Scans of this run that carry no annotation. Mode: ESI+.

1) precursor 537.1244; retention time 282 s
- major: 494.077, 495.081, 537.122
- minor: 125.999, 158.062, 271.127, 402.040, 403.042, 404.052, 407.070, 422.070, 470.090, 494.027, 496.082

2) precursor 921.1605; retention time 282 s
- major: 454.065, 455.067, 472.074
- minor: 214.045, 215.050, 229.884, 245.895, 247.892, 263.000, 454.121, 473.078, 565.867, 677.865, 789.860

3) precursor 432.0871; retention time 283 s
- major: 123.002, 198.039, 269.014, 295.063, 304.060, 344.049, 345.053
- minor: 92.033, 94.047, 197.043, 270.019, 296.063, 313.069, 316.061

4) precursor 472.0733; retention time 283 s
- major: 454.067, 455.064
- minor: 75.052, 86.077, 129.057, 184.028, 189.091, 242.040, 263.005, 279.076, 294.224, 336.044, 342.027, 470.052

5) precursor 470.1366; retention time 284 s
- major: 230.081, 470.139
- minor: 140.029, 158.015, 211.154, 220.070, 231.079, 263.046, 288.067, 314.212, 330.107, 342.090, 354.091, 411.328

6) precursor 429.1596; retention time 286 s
- major: 120.044, 147.067, 148.039, 162.090, 165.073, 185.074, 210.071, 211.076, 212.084, 213.069, 240.078, 411.153, 429.158
- minor: 188.089

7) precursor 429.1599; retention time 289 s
- major: 294.127, 320.107, 338.118, 429.161
- minor: 123.021, 185.074, 216.089, 264.115, 265.121, 266.133, 292.115, 295.130, 326.267, 413.303

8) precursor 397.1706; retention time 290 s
- major: 278.133, 304.113, 397.169
- minor: 135.069, 233.075, 235.082, 236.087, 237.093, 238.098, 254.087, 261.090, 263.105, 264.060, 305.110

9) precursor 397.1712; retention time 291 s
- major: 278.134, 304.112, 305.116, 397.169
- minor: 233.072, 234.073, 237.100, 261.094, 261.228, 262.105, 282.111, 288.080, 292.162, 306.120

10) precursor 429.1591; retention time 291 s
- major: 117.070, 123.022, 139.071, 177.082, 183.056, 185.073, 186.075, 249.101, 250.105, 264.119, 266.137, 320.105, 321.104, 429.163

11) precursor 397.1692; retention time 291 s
- major: 278.134, 304.113, 397.171
- minor: 208.081, 236.080, 237.095, 238.100, 248.092, 260.085, 261.097, 262.095, 263.104, 305.114, 395.284

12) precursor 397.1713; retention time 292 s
- major: 278.134, 304.111, 397.170
- minor: 93.068, 154.053, 207.060, 233.076, 261.096, 276.114, 279.125, 304.069, 305.120, 329.196, 355.215

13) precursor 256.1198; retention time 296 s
- major: 189.089, 190.091, 195.093, 196.098, 205.101, 215.107, 217.103, 226.110
- minor: 155.061, 171.056, 178.063, 188.083, 209.101, 219.091

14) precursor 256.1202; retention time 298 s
- major: 196.100, 215.108, 217.103, 226.109, 233.121, 238.110, 256.120
- minor: 200.082, 203.102, 204.108, 205.103, 216.111, 224.114, 227.109

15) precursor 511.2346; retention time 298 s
- major: 378.186, 379.191, 393.211, 453.217, 511.236
- minor: 260.128, 377.155, 377.177, 391.203, 392.187, 407.227, 437.188, 438.195, 452.224

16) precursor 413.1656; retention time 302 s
- major: 294.127, 338.118, 413.166
- minor: 120.042, 123.022, 165.070, 185.075, 264.119, 265.125, 266.133, 274.122, 295.131, 320.109, 339.121

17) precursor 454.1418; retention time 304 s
- major: 214.082, 454.141
- minor: 133.077, 149.055, 215.089, 231.141, 263.046, 281.056, 314.106, 326.087, 327.124, 335.112, 350.660, 408.217

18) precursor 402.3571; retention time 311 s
- major: 283.262, 284.267, 402.358

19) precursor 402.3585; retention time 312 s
- major: 283.264, 402.360
- minor: 121.101, 163.150, 284.268, 323.275, 324.275, 341.282, 359.296, 360.299

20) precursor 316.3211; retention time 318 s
- major: 316.322
- minor: 142.176, 149.059, 231.020, 233.987, 240.268, 245.143, 257.231, 257.247, 279.193, 280.150, 282.157, 283.266, 286.099

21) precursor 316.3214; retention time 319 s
- major: 316.322
- minor: 85.104, 109.076, 149.061, 165.099, 173.016, 240.251, 266.176, 268.309, 279.225, 292.126, 299.138, 314.310, 314.349

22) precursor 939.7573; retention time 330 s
- major: 321.209, 339.220, 340.224, 357.231, 358.235, 375.241, 639.488, 640.492
- minor: 322.213, 341.229, 345.238, 376.244, 377.245, 641.499

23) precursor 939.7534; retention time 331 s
- major: 339.219, 357.229, 375.241, 639.486, 640.489
- minor: 321.209, 340.224, 341.228, 345.235, 358.235, 376.243, 641.486, 643.477

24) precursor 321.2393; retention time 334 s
- major: 321.241
- minor: 105.067, 125.098, 153.103, 169.153, 175.166, 198.973, 227.122, 229.123, 281.048

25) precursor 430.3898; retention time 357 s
- major: 311.295, 312.298, 430.390
- minor: 81.069, 313.306

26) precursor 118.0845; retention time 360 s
- major: 87.003, 88.003, 118.085
- minor: 75.933, 76.931, 94.940, 106.012

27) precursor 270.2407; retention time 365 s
- major: 229.214, 247.223
- minor: 81.068, 85.099, 99.113, 103.067, 116.986, 121.102, 135.045, 178.074, 211.200, 230.218, 248.228, 249.227

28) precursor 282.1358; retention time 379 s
- major: 193.078, 201.088, 208.098, 214.094, 215.107, 222.116, 229.124, 241.123, 243.118, 252.125
- minor: 200.086, 207.090, 213.090, 253.128

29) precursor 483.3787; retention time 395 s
- major: 483.381
- minor: 81.033, 155.052, 187.078, 213.046, 368.331, 372.696, 381.208, 426.123, 439.176, 453.368, 454.953, 464.848, 481.365

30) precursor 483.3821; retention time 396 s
- major: 481.375, 483.383
- minor: 103.978, 105.037, 126.020, 175.999, 190.895, 252.181, 293.090, 296.228, 365.818, 391.259, 450.062, 467.388

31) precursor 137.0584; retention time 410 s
- major: 137.057
- minor: 76.931, 81.067, 109.063

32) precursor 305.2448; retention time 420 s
- major: 305.246
- minor: 129.124, 140.107, 205.020, 235.205, 246.064, 261.091, 267.075, 269.229, 288.125

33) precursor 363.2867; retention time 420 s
- major: 363.288
- minor: 109.110, 150.978, 197.008, 237.009, 262.154, 323.296, 324.222, 339.204

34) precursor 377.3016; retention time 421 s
- major: 377.301
- minor: 130.996, 151.010, 155.008, 157.014, 174.994, 181.983, 185.010, 217.026, 218.103, 297.135, 337.161, 357.196, 372.199

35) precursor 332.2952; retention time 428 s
- major: 332.295
- minor: 81.032, 91.057, 110.090, 123.082, 136.113, 163.144, 195.068, 219.167, 243.000, 258.849, 305.304, 312.327, 316.133

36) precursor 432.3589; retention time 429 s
- major: 151.075, 152.079, 191.109, 414.349, 415.351
- minor: 81.068, 121.058, 135.079, 137.061, 149.093, 150.073, 177.087, 202.105, 279.240

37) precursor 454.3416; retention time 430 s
- major: 454.342
- minor: 98.982, 125.984, 139.074, 151.068, 172.051, 190.065, 191.051, 192.112, 207.141, 211.144, 305.287, 325.160, 381.199

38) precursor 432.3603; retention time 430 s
- major: 150.064, 151.073, 414.348, 415.358
- minor: 93.070, 107.043, 122.072, 123.079, 125.098, 188.053, 191.106, 245.159, 397.336, 416.359

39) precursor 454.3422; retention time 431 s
- major: 155.008, 454.343
- minor: 123.074, 161.136, 165.088, 183.043, 197.141, 233.099, 235.124, 246.082, 283.114, 284.294, 327.223, 448.249

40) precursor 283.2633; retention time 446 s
- major: 202.064, 283.265
- minor: 83.088, 88.074, 95.083, 111.078, 123.105, 139.114, 161.040, 161.120, 163.147, 172.065, 241.131

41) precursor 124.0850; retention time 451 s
- major: 83.058, 124.084
- minor: 101.949

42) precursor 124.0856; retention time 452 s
- major: 124.086
- minor: 106.064

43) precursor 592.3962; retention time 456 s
- major: 151.075, 416.365, 417.366
- minor: 150.065, 152.080, 164.084, 191.106, 307.262, 311.291, 311.324, 344.977, 355.064, 589.422, 590.453

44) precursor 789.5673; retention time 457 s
- major: 397.268, 415.283, 789.566
- minor: 95.083, 123.042, 134.095, 184.066, 190.085, 299.098, 349.181, 398.280, 429.178, 478.123, 785.574

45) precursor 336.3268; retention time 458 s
- major: 279.114, 280.259, 336.329
- minor: 95.086, 100.078, 126.089, 154.120, 174.054, 285.242, 293.115, 309.311, 318.297

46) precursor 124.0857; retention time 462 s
- major: 124.083
- minor: 81.051, 106.070

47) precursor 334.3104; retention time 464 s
- major: 81.033, 91.052, 95.083, 97.094, 103.945, 133.041, 148.104, 152.103, 163.114

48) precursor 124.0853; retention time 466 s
- major: 124.086
- minor: 83.057, 107.061

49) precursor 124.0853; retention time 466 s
- major: 124.085
- minor: 92.946

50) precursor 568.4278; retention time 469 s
- major: 95.083, 129.069, 133.100, 143.086, 145.100, 165.069, 171.112, 178.077, 183.114, 195.118, 197.130, 199.149, 476.368, 568.429

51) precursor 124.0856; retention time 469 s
- major: 124.086
- minor: 81.067, 84.036

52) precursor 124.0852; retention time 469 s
- major: 124.086
- minor: 79.053, 83.050

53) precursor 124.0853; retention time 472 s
- major: 124.084
- minor: 82.065, 115.962

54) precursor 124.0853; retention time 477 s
- major: 124.086
- minor: 83.058, 108.058

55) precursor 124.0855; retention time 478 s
- major: 124.086
- minor: 81.069, 106.999, 107.063, 121.966

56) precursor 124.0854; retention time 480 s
- major: 124.086
- minor: 97.075

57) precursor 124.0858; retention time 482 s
- major: 124.084
- minor: 79.051, 108.071

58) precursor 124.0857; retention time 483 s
- major: 124.087
- minor: 88.001

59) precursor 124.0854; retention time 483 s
- major: 124.086
- minor: 102.960

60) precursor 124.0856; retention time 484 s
- major: 124.084
- minor: 83.058

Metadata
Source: Homo sapiens
Mass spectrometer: maXis
Method: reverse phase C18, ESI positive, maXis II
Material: feces
Clinical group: healthy
Extract: methanol-water (1:1)
Study: twin study
Tags: fecal, NAFLD, twins
